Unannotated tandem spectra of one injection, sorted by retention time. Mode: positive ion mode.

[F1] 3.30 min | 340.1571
"110.0065","137"
"145.0625","131"
"148.0453","131"
"171.0695","268"
"176.9572","119"
"192.0585","125"
"200.0787","125"
"202.0834","268"
"203.0877","149"
"219.1965","137"
"233.0062","134"
"234.8753","152"
"280.1351","152"
"295.2574","143"
"297.1263","152"
"302.1887","140"
"310.1043","170"
"323.1143","122"
"323.2181","152"
"324.1225","999"
"324.2387","128"
"325.1282","202"

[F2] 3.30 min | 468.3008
"130.0767","468"
"138.0913","359"
"140.1089","476"
"231.1325","398"
"239.1434","343"
"280.0952","359"
"295.1309","343"
"342.1585","359"
"344.2233","367"
"372.2021","351"
"381.7505","343"
"386.2256","749"
"390.2766","351"
"393.2846","343"
"416.2444","999"
"417.2358","632"
"418.2623","468"
"428.1505","351"
"434.2671","382"
"448.2787","507"
"466.2744","351"
"468.2965","983"

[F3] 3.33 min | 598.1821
"146.0662","333"
"159.0603","365"
"209.0925","309"
"241.0565","278"
"242.0490","444"
"243.0496","285"
"259.0729","468"
"269.0504","587"
"336.1183","325"
"354.1359","357"
"355.1396","325"
"356.1280","301"
"368.2805","293"
"370.1544","278"
"372.1587","999"
"412.9798","396"
"420.7901","333"
"433.0237","468"
"434.1074","278"
"452.0967","595"
"529.1514","325"
"531.1310","380"

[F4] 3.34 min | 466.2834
"171.1026","174"
"191.0448","189"
"216.9569","200"
"282.1473","196"
"291.8984","181"
"312.1647","204"
"340.1936","252"
"350.8833","189"
"356.1805","292"
"356.2325","207"
"384.2094","344"
"386.2199","392"
"387.2296","189"
"388.2147","389"
"389.2310","178"
"402.2191","181"
"416.2449","762"
"417.2443","363"
"448.2706","418"
"449.2705","359"
"450.2751","252"
"466.2792","999"

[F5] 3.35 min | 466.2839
"122.0971","250"
"154.1218","223"
"159.0830","232"
"172.1091","245"
"193.0896","321"
"195.0406","290"
"269.1653","232"
"285.1407","250"
"297.1551","232"
"342.1696","250"
"350.9431","254"
"371.1968","299"
"372.2113","388"
"388.2105","268"
"388.2414","263"
"389.2223","250"
"403.2339","232"
"416.2431","999"
"419.2891","236"
"448.2646","620"
"449.2668","263"
"464.6770","254"

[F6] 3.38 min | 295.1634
"100.8574","500"
"114.9604","379"
"118.0646","345"
"122.9121","405"
"130.0336","379"
"143.0607","345"
"154.9382","439"
"160.0408","706"
"160.1340","465"
"168.0754","405"
"194.0800","371"
"195.0971","448"
"196.0982","371"
"202.0779","448"
"202.8754","422"
"204.0441","431"
"205.0841","439"
"226.0711","405"
"236.0694","371"
"273.2228","388"
"277.0999","999"
"280.0918","405"

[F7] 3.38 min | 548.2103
"82.9221","226"
"120.0473","251"
"124.0134","206"
"130.0621","218"
"146.0608","999"
"147.0614","226"
"159.0830","202"
"166.0398","218"
"166.0630","498"
"170.0447","214"
"173.0713","247"
"186.0575","218"
"191.0806","247"
"221.0699","206"
"238.0824","283"
"241.9555","226"
"255.1169","299"
"263.0797","340"
"266.0806","368"
"384.1419","210"
"402.1398","271"
"414.7979","218"

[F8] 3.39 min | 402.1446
"94.0640","47"
"99.0071","233"
"109.9938","300"
"116.1113","240"
"131.0546","286"
"146.0601","999"
"151.0536","146"
"151.1539","253"
"163.0867","340"
"166.0650","539"
"174.0570","739"
"192.0613","273"
"198.9879","420"
"216.2627","146"
"261.9394","306"
"278.9106","273"
"279.8254","233"
"294.9121","206"
"304.9698","280"
"323.2253","206"
"332.0005","213"
"348.1671","253"

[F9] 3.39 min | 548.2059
"110.0008","209"
"120.0443","181"
"124.0190","153"
"136.0735","138"
"146.0599","999"
"158.0595","141"
"163.0872","133"
"166.0631","720"
"174.0554","223"
"184.0778","139"
"188.0686","133"
"191.0839","207"
"192.0656","332"
"194.1022","136"
"198.0503","122"
"209.0911","277"
"210.0901","226"
"211.0856","319"
"233.0837","124"
"248.0708","124"
"284.0880","260"
"384.1321","114"

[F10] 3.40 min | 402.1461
"109.8521","270"
"110.0017","294"
"120.0495","276"
"124.0223","147"
"140.0134","223"
"146.0627","999"
"166.0601","681"
"166.1971","200"
"174.0597","217"
"178.1854","141"
"187.9434","270"
"191.0778","259"
"192.0612","194"
"201.0567","206"
"207.0182","194"
"211.0871","206"
"302.9780","347"
"305.9507","170"
"308.0046","159"
"323.2395","282"
"341.2424","194"
"359.2199","147"

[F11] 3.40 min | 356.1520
"158.9951","129"
"211.0842","142"
"221.7675","111"
"223.7905","113"
"249.0783","138"
"264.1019","249"
"272.2302","111"
"277.1103","127"
"278.0829","169"
"279.0885","242"
"291.0832","155"
"292.0923","231"
"293.1040","320"
"294.1109","333"
"306.0779","226"
"307.1164","153"
"308.0901","175"
"320.0934","113"
"322.1073","999"
"323.1077","138"
"338.1395","382"
"339.1430","166"

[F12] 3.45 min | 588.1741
"124.9343","284"
"124.9594","245"
"129.0527","284"
"142.9493","787"
"145.0649","251"
"154.0971","331"
"170.1252","278"
"227.0807","238"
"228.1226","232"
"232.9059","311"
"283.9455","284"
"323.1358","238"
"340.1628","999"
"351.0064","258"
"362.1476","450"
"373.0050","258"
"395.1181","245"
"413.9956","377"
"442.1022","483"
"486.9161","278"
"492.8674","245"
"580.1161","284"

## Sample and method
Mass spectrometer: maXis
Preparation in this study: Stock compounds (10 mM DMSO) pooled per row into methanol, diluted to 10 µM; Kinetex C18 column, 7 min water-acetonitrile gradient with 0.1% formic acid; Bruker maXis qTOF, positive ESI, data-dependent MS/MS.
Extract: methanol
Dose: 10 µM
Run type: standard
Title: NIH Pharmacologically Active Library
Accession: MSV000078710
